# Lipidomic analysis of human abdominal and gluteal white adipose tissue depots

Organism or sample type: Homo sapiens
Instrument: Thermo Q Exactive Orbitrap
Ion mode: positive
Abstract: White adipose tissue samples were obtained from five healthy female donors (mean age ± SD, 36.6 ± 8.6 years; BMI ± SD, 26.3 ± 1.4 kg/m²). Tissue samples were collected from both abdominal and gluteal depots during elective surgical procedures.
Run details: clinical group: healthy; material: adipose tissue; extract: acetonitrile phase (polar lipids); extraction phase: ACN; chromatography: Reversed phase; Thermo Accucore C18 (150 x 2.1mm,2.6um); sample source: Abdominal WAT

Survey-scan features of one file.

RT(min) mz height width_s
30.63 336.2384 6.5e4 40
30.67 439.8726 1.0e5 1079
30.67 416.3546 9.6e4 662
30.67 260.9494 7.9e4 398
30.67 981.7754 5.6e4 24
30.67 267.2323 5.0e4 11
30.72 643.8357 8.2e4 143
30.72 391.3418 6.1e4 45
30.72 614.9031 6.1e4 21
30.72 852.7309 5.9e4 19
30.72 874.7865 5.6e4 24
30.72 296.2305 5.5e4 27
30.76 388.3430 1.2e5 748
30.76 585.4771 6.5e4 32
30.76 409.2571 5.1e4 24
30.81 616.8167 2.1e5 321
30.81 518.3705 5.1e4 24
30.85 280.2356 7.0e4 29
30.85 701.2553 6.7e4 77
30.85 310.2372 5.9e4 16
30.90 341.3056 1.9e5 1682
30.90 532.9000 7.0e4 32
30.94 328.2569 5.8e4 27
30.94 325.2927 5.5e4 27
30.98 559.5167 5.8e4 35
30.98 351.2527 5.5e4 19
31.03 353.9014 6.5e4 21
31.07 573.8513 2.2e5 1008
31.07 261.0772 1.8e5 324
31.07 411.1728 1.4e5 745
31.07 404.3015 9.8e4 1267
31.07 507.8603 9.2e4 976
31.07 432.3328 8.4e4 1168
31.12 552.1981 1.1e5 1268
31.12 478.9280 8.3e4 372
31.12 711.8229 7.3e4 48
31.12 1100.7607 6.7e4 50
31.12 283.1527 6.6e4 37
31.12 692.9184 5.8e4 21
31.16 255.1959 7.2e4 114
31.16 835.7719 6.5e4 48
31.16 537.1672 6.3e4 96
31.16 270.3160 5.9e4 32
31.21 480.8416 2.7e5 457
31.21 548.8292 2.5e5 329
31.21 488.9566 1.5e5 229
31.21 353.2304 6.9e4 143
31.21 633.8074 6.7e4 178
31.25 412.8540 3.4e5 502
31.25 401.2182 1.2e5 473
31.25 606.7880 1.1e5 388
31.25 296.2307 8.2e4 29
31.25 876.7374 8.0e4 258
31.25 329.3610 6.2e4 11
31.29 820.7794 1.3e5 228
31.29 251.1632 1.0e5 515
31.29 291.1951 9.6e4 1321
31.29 808.7526 7.7e4 146
31.29 874.7869 7.2e4 74
31.29 614.5735 6.5e4 32
31.29 357.2041 5.7e4 24
31.29 261.1489 5.3e4 29
31.34 408.9173 6.6e4 72
31.34 684.6137 5.5e4 24
31.34 313.1626 5.1e4 13
31.38 684.8041 2.0e5 290
31.38 369.8884 1.9e5 1184
31.38 391.1078 1.8e5 630
31.38 319.2848 1.0e5 1251
31.38 600.8897 6.1e4 32
31.38 568.8943 5.9e4 40
31.43 556.4429 2.5e5 1294
31.43 618.3496 2.3e5 785
31.43 641.8387 2.0e5 316
31.43 777.8136 1.6e5 242
31.43 469.3939 1.2e5 1276
31.43 628.4992 1.1e5 886
31.43 325.2005 7.4e4 537
31.43 894.8100 7.0e4 45
31.43 493.1226 6.9e4 56
31.43 353.9014 6.2e4 40
31.47 505.8641 2.8e5 1000
31.47 554.4632 7.5e4 72
31.47 601.4718 6.9e4 27
31.47 446.3481 5.7e4 64
31.52 750.7945 2.4e5 218
31.52 892.7969 1.8e5 1022
31.52 890.7820 1.4e5 1038
31.52 672.7785 1.0e5 396
31.52 546.9157 6.9e4 117
31.52 310.2372 5.8e4 21
31.56 251.0006 2.9e5 593
31.56 291.2535 1.9e5 1114
31.56 825.7744 9.3e4 90
31.56 541.4514 7.9e4 122
31.56 582.8635 6.5e4 48
31.60 271.1157 6.6e4 85
31.60 853.7313 6.0e4 13
31.60 276.8789 5.6e4 11
31.65 309.2050 2.3e5 1100
